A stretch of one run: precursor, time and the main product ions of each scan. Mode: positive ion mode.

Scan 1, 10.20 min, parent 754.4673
289.217=0.03, 526.149=0.08, 526.255=1.00, 527.178=0.03, 527.265=0.26, 528.260=0.09, 617.458=0.04, 617.514=0.10, 618.513=0.05, 754.465=0.96

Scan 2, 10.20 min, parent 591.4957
112.072=0.04, 183.066=0.07, 333.207=0.04, 333.234=0.04, 335.262=0.11, 336.262=0.08, 525.448=0.04, 589.405=0.10, 589.434=0.11, 589.475=0.27, 591.496=1.00

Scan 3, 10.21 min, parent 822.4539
158.965=0.07, 226.950=0.15, 284.906=0.03, 300.196=0.03, 371.184=0.03, 526.159=0.05, 526.260=0.57, 527.196=0.04, 527.264=0.11, 591.487=0.04, 617.458=0.04, 618.487=0.04, 619.521=0.04, 754.386=0.18, 754.467=1.00, 755.353=0.04, 755.409=0.14, 755.474=0.43, 756.347=0.05, 756.429=0.10, 756.478=0.18, 757.468=0.05, 819.577=0.03, 822.462=0.05

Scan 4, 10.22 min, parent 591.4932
97.067=0.06, 183.067=0.06, 211.093=0.06, 305.222=0.05, 333.202=0.07, 333.228=0.06, 335.250=0.20, 363.284=0.06, 589.437=0.11, 589.481=0.26, 591.494=1.00

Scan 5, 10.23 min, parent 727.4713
158.963=0.03, 591.385=0.05, 591.490=1.00, 592.498=0.41, 593.493=0.06, 685.429=0.16, 686.439=0.07

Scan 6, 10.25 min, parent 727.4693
158.963=0.06, 591.490=1.00, 592.280=0.03, 592.391=0.05, 592.497=0.31, 593.510=0.07, 685.342=0.03, 685.425=0.15, 686.420=0.06

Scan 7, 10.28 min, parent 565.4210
95.086=0.03, 109.104=0.06, 158.964=0.36, 161.132=0.07, 197.032=0.07, 197.078=1.00, 198.084=0.23, 199.076=0.04, 226.951=0.73, 227.947=0.05, 235.209=0.04, 283.252=0.03, 292.915=0.03, 294.941=0.04, 565.427=0.25

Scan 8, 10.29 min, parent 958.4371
158.963=0.21, 159.968=0.04, 226.951=0.68, 227.959=0.04, 232.055=0.04, 294.944=0.09, 316.083=0.03, 336.914=0.04, 349.272=0.03, 360.294=0.04, 362.913=0.03, 526.266=0.10, 527.271=0.05, 617.505=0.04, 754.466=1.00, 755.235=0.04, 755.302=0.07, 755.362=0.05, 755.467=0.27, 756.444=0.08, 756.487=0.20, 766.475=0.05, 822.468=0.04, 824.543=0.04, 890.445=0.04, 955.614=0.04

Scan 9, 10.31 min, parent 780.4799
158.960=0.05, 200.934=0.04, 200.957=0.05, 211.034=0.04, 226.958=0.12, 243.944=0.04, 283.159=0.04, 379.292=0.04, 407.200=0.04, 524.252=0.07, 526.072=0.05, 526.251=0.82, 527.175=0.04, 527.259=0.35, 528.222=0.04, 528.263=0.07, 591.496=0.04, 643.490=0.14, 643.530=0.30, 644.499=0.08, 644.528=0.07, 645.497=0.04, 778.475=0.05, 778.573=0.05, 780.483=1.00

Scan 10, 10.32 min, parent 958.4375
120.994=0.03, 134.020=0.03, 158.967=0.30, 226.902=0.03, 226.949=0.59, 235.037=0.03, 243.943=0.07, 294.937=0.06, 295.928=0.04, 437.187=0.05, 464.277=0.03, 526.246=0.10, 526.307=0.04, 547.982=0.03, 715.484=0.05, 754.465=1.00, 755.383=0.05, 755.469=0.30, 756.435=0.09, 756.473=0.14, 757.469=0.06, 766.457=0.05, 822.466=0.03

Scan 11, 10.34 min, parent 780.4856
146.989=0.04, 148.001=0.04, 158.941=0.04, 158.964=0.03, 226.955=0.07, 348.216=0.04, 359.247=0.05, 524.220=0.04, 526.261=1.00, 527.262=0.22, 528.252=0.17, 560.471=0.05, 643.536=0.13, 645.503=0.05, 778.470=0.13, 780.483=0.91

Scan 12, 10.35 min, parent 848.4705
158.967=0.04, 216.920=0.06, 226.948=0.07, 283.106=0.04, 291.189=0.04, 526.100=0.05, 526.173=0.06, 526.250=0.31, 527.233=0.13, 780.335=0.06, 780.478=1.00, 781.346=0.05, 781.490=0.49, 782.379=0.05, 782.492=0.23, 846.561=0.04

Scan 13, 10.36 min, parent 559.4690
200.953=0.05, 226.948=0.05, 279.217=0.04, 289.190=0.03, 289.223=0.05, 303.133=0.04, 303.228=1.00, 304.232=0.25, 317.246=0.29, 318.257=0.09, 331.262=0.08, 332.237=0.04, 559.472=0.16

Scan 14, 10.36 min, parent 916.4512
158.930=0.05, 158.965=0.10, 190.908=0.05, 200.963=0.07, 216.927=0.08, 221.141=0.06, 226.916=0.11, 226.951=0.57, 336.908=0.05, 365.190=0.05, 506.963=0.06, 526.262=0.39, 527.268=0.10, 528.254=0.16, 754.495=0.07, 780.335=0.09, 780.481=1.00, 781.427=0.13, 781.492=0.39, 782.470=0.20, 846.504=0.05, 912.229=0.05, 912.612=0.06, 912.646=0.07, 913.649=0.08, 913.699=0.15, 914.708=0.07

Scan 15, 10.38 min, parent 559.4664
158.961=0.11, 216.924=0.09, 226.940=0.09, 276.197=0.03, 280.249=0.04, 289.207=0.15, 290.218=0.06, 303.160=0.05, 303.225=1.00, 304.233=0.15, 305.244=0.06, 317.241=0.28, 318.247=0.06, 331.252=0.06, 559.465=0.15

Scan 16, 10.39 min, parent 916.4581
158.964=0.14, 200.948=0.04, 205.193=0.04, 216.919=0.05, 226.953=0.25, 227.924=0.04, 232.205=0.04, 254.949=0.04, 320.193=0.04, 323.221=0.04, 526.174=0.06, 526.256=0.26, 527.231=0.03, 527.274=0.06, 590.099=0.03, 617.516=0.06, 780.254=0.06, 780.367=0.12, 780.476=1.00, 781.396=0.08, 781.473=0.43, 782.500=0.17, 784.512=0.03, 912.659=0.05, 913.712=0.04

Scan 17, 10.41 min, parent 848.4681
226.951=0.08, 526.258=0.19, 527.260=0.10, 528.267=0.03, 780.331=0.06, 780.483=1.00, 781.485=0.40, 782.489=0.15, 783.475=0.03

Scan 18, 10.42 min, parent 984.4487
158.962=0.08, 218.915=0.05, 226.951=0.32, 336.926=0.03, 362.933=0.04, 510.985=0.03, 526.243=0.14, 527.217=0.03, 527.265=0.08, 780.341=0.05, 780.479=1.00, 781.389=0.07, 781.482=0.37, 782.474=0.12, 848.484=0.07, 849.478=0.03, 917.489=0.03

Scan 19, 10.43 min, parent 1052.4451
158.963=0.05, 216.913=0.04, 218.100=0.03, 218.918=0.04, 226.950=0.35, 294.938=0.04, 326.879=0.04, 362.930=0.07, 430.901=0.04, 449.284=0.03, 526.268=0.06, 527.272=0.04, 723.477=0.03, 754.461=0.04, 780.375=0.10, 780.485=1.00, 781.295=0.06, 781.419=0.07, 781.487=0.36, 782.352=0.04, 782.457=0.07, 782.506=0.08, 783.489=0.07, 916.424=0.06

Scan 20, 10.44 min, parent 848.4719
158.962=0.07, 226.949=0.10, 526.255=0.42, 527.250=0.14, 780.391=0.12, 780.477=1.00, 781.485=0.47, 782.494=0.19

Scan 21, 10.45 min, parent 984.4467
158.963=0.04, 226.953=0.15, 294.932=0.03, 526.250=0.07, 527.238=0.03, 780.191=0.04, 780.276=0.05, 780.484=1.00, 781.381=0.10, 781.479=0.34, 782.430=0.07, 782.495=0.24, 783.478=0.08, 848.489=0.03

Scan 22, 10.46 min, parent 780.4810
526.258=1.00, 527.257=0.24, 528.251=0.09, 780.479=0.82

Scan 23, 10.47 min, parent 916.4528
158.962=0.06, 226.951=0.14, 526.256=0.32, 527.255=0.08, 528.245=0.04, 780.318=0.09, 780.478=1.00, 781.288=0.04, 781.487=0.46, 782.496=0.17, 783.486=0.04

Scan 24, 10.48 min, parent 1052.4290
158.969=0.06, 216.130=0.04, 216.926=0.05, 218.916=0.04, 226.908=0.03, 226.951=0.34, 265.130=0.03, 294.951=0.04, 295.100=0.03, 321.960=0.03, 336.930=0.04, 447.909=0.04, 526.258=0.13, 780.326=0.08, 780.477=1.00, 781.306=0.05, 781.479=0.52, 782.358=0.04, 782.412=0.08, 782.487=0.19, 783.433=0.05, 783.534=0.04, 783.591=0.04, 848.410=0.03, 848.460=0.06, 916.453=0.09, 1047.582=0.04, 1049.616=0.04

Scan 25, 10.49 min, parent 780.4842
526.257=1.00, 527.209=0.09, 527.261=0.25, 528.212=0.04, 528.257=0.09, 780.482=0.99

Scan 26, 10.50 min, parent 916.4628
158.969=0.04, 200.942=0.04, 226.952=0.15, 323.212=0.04, 526.259=0.30, 527.256=0.12, 780.487=1.00, 781.362=0.06, 781.487=0.53, 782.475=0.16

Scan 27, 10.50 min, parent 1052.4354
226.952=0.21, 243.943=0.04, 294.941=0.07, 526.258=0.09, 527.262=0.03, 754.474=0.04, 780.203=0.03, 780.249=0.03, 780.295=0.04, 780.351=0.07, 780.480=1.00, 781.475=0.41, 782.390=0.03, 782.490=0.17, 783.452=0.04, 848.461=0.05, 916.397=0.05, 916.470=0.06, 917.462=0.06

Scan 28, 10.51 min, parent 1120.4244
226.950=0.51, 243.945=0.05, 270.983=0.06, 362.920=0.13, 430.926=0.06, 526.218=0.05, 754.477=0.09, 780.325=0.04, 780.401=0.24, 780.485=1.00, 781.488=0.74, 782.392=0.05, 782.488=0.24, 783.513=0.06, 848.482=0.13, 849.294=0.05, 916.389=0.05, 916.466=0.16, 917.452=0.13, 984.454=0.07, 985.397=0.04, 985.458=0.06

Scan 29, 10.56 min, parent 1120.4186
158.965=0.07, 163.036=0.04, 189.179=0.04, 226.953=0.28, 227.032=0.04, 286.913=0.04, 294.938=0.04, 295.946=0.04, 317.229=0.06, 430.915=0.07, 527.253=0.04, 780.486=1.00, 781.342=0.08, 781.415=0.15, 781.479=0.49, 782.363=0.08, 782.408=0.08, 782.444=0.11, 782.502=0.10, 783.481=0.07, 848.402=0.05, 848.476=0.09, 916.428=0.09, 916.471=0.09, 917.458=0.06, 984.372=0.04, 984.422=0.04, 986.463=0.04

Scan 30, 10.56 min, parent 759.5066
148.001=0.79, 149.005=0.08, 158.964=0.12, 184.072=0.12, 200.938=0.07, 216.920=0.11, 226.916=0.06, 226.951=0.14, 352.893=0.09, 362.924=0.05, 486.206=0.17, 486.262=1.00, 487.158=0.05, 487.262=0.35, 488.259=0.19, 504.230=0.06, 504.281=0.16, 505.286=0.06, 526.263=0.06, 527.251=0.10, 528.253=0.07, 633.468=0.12, 634.482=0.07, 693.542=0.05, 740.492=0.07, 755.474=0.08, 756.449=0.09, 759.512=0.09

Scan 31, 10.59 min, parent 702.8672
158.966=0.26, 226.902=0.04, 226.950=1.00, 227.947=0.06, 228.951=0.04, 294.938=0.05, 335.162=0.06, 335.189=0.05, 337.167=0.03, 362.920=0.10, 430.913=0.03, 631.526=0.05

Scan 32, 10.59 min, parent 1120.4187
158.966=0.06, 226.952=0.26, 362.938=0.06, 430.898=0.06, 472.882=0.06, 526.241=0.04, 556.852=0.03, 604.565=0.03, 754.423=0.05, 780.349=0.06, 780.479=1.00, 781.324=0.03, 781.457=0.25, 781.501=0.38, 782.350=0.03, 782.444=0.12, 782.487=0.11, 783.499=0.05, 815.517=0.04, 848.453=0.06, 848.510=0.04, 849.500=0.04, 916.467=0.12, 917.410=0.04, 917.478=0.06, 918.473=0.06, 984.455=0.04, 1052.411=0.04

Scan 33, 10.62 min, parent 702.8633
158.964=0.17, 226.908=0.10, 226.951=1.00, 294.941=0.07, 335.189=0.05, 362.932=0.06

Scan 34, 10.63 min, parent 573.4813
200.948=0.03, 289.211=0.04, 290.214=0.03, 317.242=1.00, 318.245=0.27, 319.252=0.04, 331.259=0.09, 345.269=0.04, 573.486=0.13

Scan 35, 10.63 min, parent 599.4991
135.005=0.03, 158.964=0.13, 163.147=0.03, 184.890=0.03, 190.959=0.04, 200.935=0.05, 200.954=0.09, 226.947=0.25, 289.205=0.03, 305.198=0.05, 305.235=0.12, 306.238=0.07, 317.149=0.05, 317.242=1.00, 318.225=0.14, 318.248=0.15, 331.259=0.08, 333.272=0.04, 340.348=0.04, 345.242=0.04, 345.273=0.14, 346.273=0.07

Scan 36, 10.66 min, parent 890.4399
137.088=0.05, 158.939=0.13, 158.970=0.07, 226.950=0.42, 227.949=0.09, 326.870=0.06, 336.922=0.09, 338.103=0.07, 526.256=0.27, 527.226=0.11, 566.904=0.05, 587.442=0.05, 754.298=0.06, 754.460=1.00, 755.361=0.09, 755.468=0.43, 756.445=0.16, 756.502=0.12, 780.473=0.07, 822.475=0.06, 886.677=0.11, 887.638=0.05, 887.705=0.10, 888.612=0.05, 888.693=0.13

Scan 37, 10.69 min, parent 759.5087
148.002=0.91, 158.963=0.10, 172.020=0.05, 184.070=0.08, 200.954=0.08, 211.100=0.12, 216.920=0.16, 225.109=0.05, 226.950=0.21, 292.104=0.05, 420.885=0.10, 486.262=1.00, 487.264=0.25, 488.259=0.12, 503.340=0.07, 504.262=0.11, 505.342=0.09, 526.228=0.05, 526.267=0.08, 527.241=0.08, 528.252=0.08, 633.475=0.08, 634.478=0.06, 741.494=0.09, 756.469=0.11, 757.421=0.06, 757.489=0.06, 759.515=0.19

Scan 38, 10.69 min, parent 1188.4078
158.967=0.15, 226.950=0.40, 270.980=0.06, 294.939=0.06, 317.246=0.07, 362.923=0.26, 430.898=0.15, 472.927=0.08, 498.879=0.08, 498.922=0.06, 527.127=0.05, 573.512=0.05, 607.870=0.07, 780.323=0.05, 780.384=0.08, 780.476=1.00, 781.487=0.48, 782.474=0.13, 783.491=0.06, 848.472=0.10, 849.466=0.09, 916.439=0.19, 916.481=0.20, 917.370=0.07, 917.454=0.18, 918.472=0.10, 984.468=0.09, 1052.425=0.07

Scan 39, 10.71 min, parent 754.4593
148.002=0.22, 158.960=0.09, 164.066=0.04, 200.958=0.03, 216.924=0.06, 218.915=0.08, 226.950=0.13, 342.271=0.03, 486.263=0.32, 502.351=0.03, 504.263=0.04, 526.254=1.00, 527.179=0.04, 527.261=0.23, 528.204=0.04, 528.271=0.05, 617.515=0.05, 668.463=0.03, 687.575=0.04, 710.362=0.07, 711.361=0.09, 712.354=0.05, 713.391=0.06, 740.488=0.05, 752.575=0.05, 754.470=0.60

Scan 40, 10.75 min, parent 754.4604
105.039=0.06, 134.985=0.05, 148.005=0.54, 189.104=0.06, 208.064=0.06, 216.925=0.08, 226.955=0.24, 243.940=0.06, 313.968=0.05, 317.239=0.05, 321.128=0.07, 386.202=0.05, 486.259=0.41, 504.282=0.11, 526.253=1.00, 527.254=0.20, 528.244=0.11, 529.270=0.06, 619.512=0.07, 709.344=0.06, 710.400=0.08, 711.327=0.08, 711.369=0.14, 712.295=0.06, 712.369=0.06, 740.508=0.06, 754.466=0.91

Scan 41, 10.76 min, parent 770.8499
158.941=0.05, 158.963=0.11, 226.951=1.00, 227.955=0.05, 294.934=0.04, 362.922=0.14, 430.916=0.09

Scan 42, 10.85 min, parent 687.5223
121.099=0.05, 200.950=0.05, 226.954=0.10, 275.892=0.06, 319.156=0.06, 321.174=0.06, 323.186=0.14, 329.246=0.07, 349.245=0.05, 393.279=0.05, 421.333=0.07, 431.318=0.21, 432.278=0.04, 619.534=1.00, 620.401=0.09, 620.524=0.38, 621.484=0.05, 621.527=0.16, 685.440=0.59, 687.516=0.06

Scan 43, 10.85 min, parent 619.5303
226.962=0.10, 239.103=0.09, 269.942=0.12, 274.941=0.10, 393.968=0.19, 413.966=0.19, 415.910=0.12, 455.958=0.20, 476.005=0.15, 477.989=0.24, 540.009=0.49, 557.974=0.28, 558.021=0.20, 617.525=0.19, 619.531=1.00

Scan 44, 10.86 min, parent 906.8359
158.964=0.19, 216.919=0.06, 218.921=0.06, 226.886=0.08, 226.950=1.00, 227.962=0.10, 243.895=0.05, 294.921=0.10, 294.950=0.18, 298.027=0.07, 339.197=0.06, 362.921=0.54, 430.833=0.09, 430.914=0.57, 431.911=0.06, 498.888=0.09, 526.268=0.10, 566.878=0.10, 566.912=0.06, 634.876=0.06, 755.475=0.05, 773.628=0.06, 780.388=0.05, 780.487=0.19, 782.487=0.06, 838.533=0.05, 839.521=0.06, 904.698=0.08

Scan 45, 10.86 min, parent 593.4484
121.098=0.04, 135.112=0.04, 147.116=0.04, 161.122=0.03, 224.999=0.04, 225.109=1.00, 226.116=0.09, 254.879=0.03, 370.336=0.04, 591.398=0.06, 591.439=0.03, 593.445=0.23

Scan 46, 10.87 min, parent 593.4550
135.119=0.03, 137.133=0.03, 149.134=0.04, 225.110=1.00, 226.114=0.16, 227.119=0.04, 593.461=0.24

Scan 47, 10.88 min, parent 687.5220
158.964=0.12, 176.972=0.06, 200.950=0.07, 226.952=0.12, 301.214=0.05, 317.207=0.08, 321.174=0.12, 323.177=0.09, 349.261=0.06, 421.328=0.07, 422.327=0.08, 431.324=0.18, 432.313=0.13, 618.511=0.06, 619.387=0.07, 619.431=0.09, 619.528=1.00, 620.478=0.14, 620.523=0.48, 621.527=0.12, 622.536=0.05, 685.282=0.08, 685.310=0.11, 685.435=0.49

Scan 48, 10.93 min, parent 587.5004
109.087=0.04, 226.948=0.05, 246.132=0.04, 279.202=0.04, 279.226=0.05, 303.235=0.04, 331.260=1.00, 332.260=0.22, 333.273=0.04

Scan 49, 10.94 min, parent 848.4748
158.965=0.08, 226.951=0.25, 362.925=0.03, 526.182=0.04, 526.256=0.49, 527.243=0.08, 528.226=0.03, 780.293=0.04, 780.484=1.00, 781.387=0.08, 781.488=0.33, 782.322=0.04, 782.459=0.10, 782.499=0.12, 783.476=0.04, 844.534=0.04

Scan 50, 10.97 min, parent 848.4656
158.961=0.04, 226.952=0.15, 362.913=0.04, 526.175=0.04, 526.253=0.31, 527.251=0.11, 528.271=0.06, 529.256=0.04, 780.213=0.06, 780.480=1.00, 781.488=0.42, 782.475=0.17, 783.472=0.06

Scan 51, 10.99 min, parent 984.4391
158.032=0.04, 158.964=0.24, 226.920=0.13, 226.949=0.53, 270.965=0.05, 294.930=0.07, 300.912=0.05, 362.931=0.13, 404.915=0.05, 430.895=0.06, 432.919=0.05, 437.199=0.06, 474.928=0.05, 475.688=0.05, 526.187=0.05, 526.257=0.16, 527.254=0.05, 780.336=0.08, 780.408=0.29, 780.477=1.00, 781.323=0.07, 781.417=0.14, 781.480=0.36, 782.473=0.18, 783.474=0.08, 846.693=0.04, 850.675=0.06, 916.457=0.05

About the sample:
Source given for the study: animalia
Mass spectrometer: maXis
Preparation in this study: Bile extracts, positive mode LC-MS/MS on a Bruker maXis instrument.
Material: bile
Method: positive mode LC-MS/MS, maXis
Data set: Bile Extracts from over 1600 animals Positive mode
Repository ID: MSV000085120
